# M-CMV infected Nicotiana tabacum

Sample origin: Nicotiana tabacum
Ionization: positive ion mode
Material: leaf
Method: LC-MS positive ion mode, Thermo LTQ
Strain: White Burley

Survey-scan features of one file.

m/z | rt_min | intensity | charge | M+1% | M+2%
286.9 | 4.65 | 2.8e4 | - | - | -
256.1 | 4.65 | 2.2e4 | - | - | -
179.2 | 4.65 | 1.8e4 | - | - | -
409.3 | 4.65 | 1.3e4 | - | - | -
447.5 | 4.65 | 1.3e4 | - | - | -
273.3 | 4.65 | 1.3e4 | - | - | -
726.1 | 4.65 | 1.2e4 | - | - | -
731.5 | 4.65 | 1.1e4 | 1 | 57 | -
692.3 | 4.66 | 5.0e4 | 1 | 39 | 12
697.6 | 4.66 | 3.7e4 | 1 | 49 | -
261.2 | 4.66 | 1.4e4 | - | - | -
501.5 | 4.67 | 2.8e4 | - | - | -
526.5 | 4.67 | 1.8e4 | - | - | -
425.5 | 4.67 | 1.2e4 | - | - | -
442.4 | 4.67 | 1.1e4 | 1 | 46 | -
426.3 | 4.68 | 5.2e4 | - | - | -
330.2 | 4.68 | 5.1e4 | - | - | -
269.3 | 4.68 | 4.7e4 | - | - | -
337.3 | 4.68 | 3.7e4 | - | - | -
313.4 | 4.68 | 3.3e4 | - | - | -
734.1 | 4.68 | 2.7e4 | - | - | -
431.3 | 4.68 | 2.7e4 | - | - | -
270.3 | 4.68 | 1.8e4 | - | - | -
338.4 | 4.68 | 1.7e4 | - | - | -
267.3 | 4.68 | 1.6e4 | - | - | -
194.3 | 4.68 | 1.6e4 | - | - | -
143.1 | 4.68 | 1.6e4 | - | - | -
284.4 | 4.68 | 1.6e4 | - | - | -
739.6 | 4.68 | 1.6e4 | - | - | -
257.2 | 4.68 | 1.5e4 | - | - | -
335.3 | 4.68 | 1.4e4 | - | - | -
359.3 | 4.68 | 1.3e4 | - | - | -
399.3 | 4.68 | 1.1e4 | - | - | -
521.3 | 4.68 | 1.0e4 | - | - | -
469.3 | 4.68 | 3.7e4 | 1 | 37 | -
105.2 | 4.68 | 3.1e4 | - | - | -
729.6 | 4.68 | 2.2e4 | - | - | -
322.4 | 4.68 | 1.4e4 | - | - | -
312.4 | 4.68 | 1.3e4 | - | - | -
323.3 | 4.68 | 1.2e4 | - | - | -
387.2 | 4.68 | 1.1e4 | - | - | -
612.4 | 4.68 | 1.0e4 | - | - | -
466.3 | 4.69 | 3.7e4 | 1 | 50 | -
465.6 | 4.69 | 1.9e4 | - | - | -
157.1 | 4.69 | 1.8e4 | - | - | -
724.5 | 4.69 | 1.5e4 | - | - | -
218.1 | 4.69 | 1.4e4 | - | - | -
310.3 | 4.69 | 1.3e4 | - | - | -
468.4 | 4.69 | 1.3e4 | - | - | -
298.3 | 4.69 | 1.2e4 | - | - | -
510.4 | 4.69 | 1.2e4 | - | - | -
471.4 | 4.70 | 3.3e4 | 1 | 40 | -
363.4 | 4.70 | 2.9e4 | - | - | -
441.5 | 4.70 | 2.7e4 | - | - | -
695.5 | 4.70 | 2.3e4 | - | - | -
645.3 | 4.70 | 2.2e4 | 1 | 54 | -
271.3 | 4.70 | 1.2e4 | - | - | -
690.4 | 4.70 | 1.2e4 | - | - | -
377.4 | 4.70 | 1.2e4 | 1 | 42 | -
463.3 | 4.70 | 1.1e4 | - | - | -
795.3 | 4.70 | 1.1e4 | 1 | 51 | -
389.4 | 4.70 | 2.3e4 | - | - | -
224.1 | 4.70 | 1.4e4 | - | - | -
479.4 | 4.71 | 4.7e4 | 1 | 22 | -
235.1 | 4.71 | 4.1e4 | - | - | -
413.5 | 4.71 | 1.7e4 | - | - | -
236.2 | 4.71 | 1.6e4 | - | - | -
411.4 | 4.71 | 1.1e4 | - | - | -
669.6 | 4.72 | 1.5e4 | 1 | 51 | -
295.3 | 4.72 | 1.5e4 | - | - | -
813.6 | 4.72 | 1.3e4 | - | - | -
462.8 | 4.72 | 1.1e4 | - | - | -
177.1 | 4.72 | 1.1e4 | - | - | -
223.1 | 4.73 | 4.7e4 | - | - | -
339.4 | 4.73 | 3.7e4 | - | - | -
722.2 | 4.73 | 1.9e4 | 1 | 43 | -
435.7 | 4.73 | 1.4e4 | - | - | -
906.7 | 4.73 | 1.3e4 | 1 | 41 | -
358.3 | 4.73 | 1.2e4 | - | - | -
365.4 | 4.74 | 4.1e4 | 1 | 21 | -
234.1 | 4.74 | 3.7e4 | - | - | -
338.3 | 4.74 | 2.1e4 | - | - | -
343.3 | 4.74 | 1.8e4 | - | - | -
727.7 | 4.74 | 1.2e4 | - | - | -
357.3 | 4.74 | 1.1e4 | - | - | -
726.6 | 4.74 | 1.1e4 | - | - | -
501.5 | 4.74 | 4.9e4 | - | - | -
822.7 | 4.74 | 2.5e4 | - | - | -
286.5 | 4.74 | 2.0e4 | - | - | -
885.6 | 4.74 | 1.9e4 | - | - | -
688.5 | 4.74 | 1.5e4 | 1 | 69 | -
644.2 | 4.74 | 1.3e4 | - | - | -
370.4 | 4.74 | 1.2e4 | - | - | -
176.1 | 4.74 | 1.1e4 | - | - | -
564.4 | 4.74 | 1.1e4 | - | - | -
864.6 | 4.74 | 1.0e4 | - | - | -
649.6 | 4.74 | 1.0e4 | - | - | -
617.5 | 4.74 | 1.0e4 | - | - | -
469.3 | 4.75 | 3.5e4 | - | - | -
300.4 | 4.75 | 1.5e4 | - | - | -
